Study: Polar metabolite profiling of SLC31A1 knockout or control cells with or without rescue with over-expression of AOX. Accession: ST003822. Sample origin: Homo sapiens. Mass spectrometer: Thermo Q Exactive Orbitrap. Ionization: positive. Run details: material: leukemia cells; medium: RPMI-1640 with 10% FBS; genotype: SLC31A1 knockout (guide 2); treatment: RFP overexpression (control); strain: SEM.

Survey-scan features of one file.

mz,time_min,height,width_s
950.731,17.93,6.1e5,22
634.816,17.93,5.6e5,13
791.788,17.93,5.5e5,20
979.761,17.93,4.7e5,22
674.831,17.93,4.7e5,18
209.973,17.93,4.5e5,29
612.833,17.93,4.0e5,19
128.953,17.95,3.2e8,31
552.811,17.95,9.0e6,25
464.881,17.95,5.9e6,25
570.845,17.95,5.4e6,25
252.928,17.95,4.3e6,29
530.829,17.95,4.0e6,22
314.902,17.95,4.0e6,26
782.769,17.95,1.7e6,22
968.770,17.95,1.6e6,20
760.785,17.95,1.4e6,23
990.754,17.95,1.3e6,22
844.767,17.95,9.4e5,20
696.814,17.95,8.7e5,23
234.905,17.95,8.1e5,26
853.786,17.95,7.9e5,20
169.980,17.95,7.3e5,26
758.813,17.95,6.1e5,22
234.908,17.95,6.0e5,28
499.828,17.95,5.6e5,10
623.824,17.95,4.7e5,22
625.783,17.95,4.6e5,15
886.759,17.95,4.2e5,12
862.804,17.95,4.0e5,23
603.819,17.95,3.8e5,20
910.717,17.95,3.8e5,23
716.825,17.98,3.5e6,23
884.788,17.98,2.3e6,20
358.892,17.98,1.7e6,26
769.804,17.98,9.5e5,18
169.949,17.98,5.7e5,26
104.008,17.98,5.0e5,31
959.750,17.98,4.7e5,10
398.883,17.98,4.7e5,25
687.794,17.98,4.5e5,19
541.820,17.98,4.3e5,22
548.866,18.00,4.2e6,26
822.790,18.00,2.2e6,25
610.860,18.00,1.6e6,26
146.165,18.00,1.2e6,78
447.849,18.00,1.2e6,23
778.823,18.00,1.0e6,23
780.796,18.00,7.3e5,25
875.769,18.00,7.0e5,22
319.902,18.00,6.5e5,23
105.042,18.00,6.4e5,22
842.794,18.00,6.4e5,19
937.773,18.00,6.2e5,22
106.972,18.00,4.0e5,26
946.785,18.00,3.8e5,22
128.992,18.03,9.6e5,9
82.026,18.03,6.2e5,25
128.963,18.03,4.1e5,28
84.963,18.03,4.1e5,9
442.900,18.03,4.1e5,20
771.776,18.03,4.0e5,25
88.076,18.03,3.8e5,356
128.960,18.05,1.0e6,26
128.916,18.05,5.2e5,9
128.949,18.10,2.0e6,23
128.993,18.13,9.1e5,22
568.782,18.25,4.2e5,13
462.819,18.27,1.1e6,13
502.812,18.27,5.4e5,13
356.855,18.30,3.1e6,15
396.847,18.30,1.9e6,15
418.855,18.30,6.4e5,15
440.837,18.30,4.3e5,15
502.838,18.30,4.3e5,12
542.858,18.30,4.1e5,13
250.892,18.32,8.8e6,16
290.884,18.32,6.6e6,15
334.873,18.32,1.1e6,15
312.892,18.32,6.6e5,15
268.902,18.32,5.6e5,15
480.856,18.32,4.3e5,16
94.929,18.32,3.8e5,6
184.920,18.35,4.1e6,21
224.912,18.35,7.2e5,20
228.910,18.35,4.0e5,18
144.927,18.37,3.5e7,24
478.793,18.37,5.9e5,17
372.828,18.40,1.5e6,18
412.821,18.40,9.3e5,17
171.149,18.40,9.2e5,366
350.847,18.40,5.6e5,23
266.865,18.42,4.5e6,21
78.956,18.42,3.2e6,26
306.857,18.42,2.9e6,20
388.803,18.42,6.9e5,18
428.795,18.42,4.9e5,21
200.894,18.45,2.1e6,21
282.839,18.50,1.8e6,18
322.831,18.50,1.2e6,20
298.813,18.50,3.8e5,15
160.901,18.52,1.8e7,21
176.875,18.52,3.4e6,18
94.930,18.52,1.8e6,20
216.868,18.52,5.3e5,17
340.881,18.94,6.5e5,34
160.901,19.48,8.9e5,9
128.954,19.61,1.7e6,14
212.095,19.79,5.0e5,108
128.954,19.85,1.4e6,11
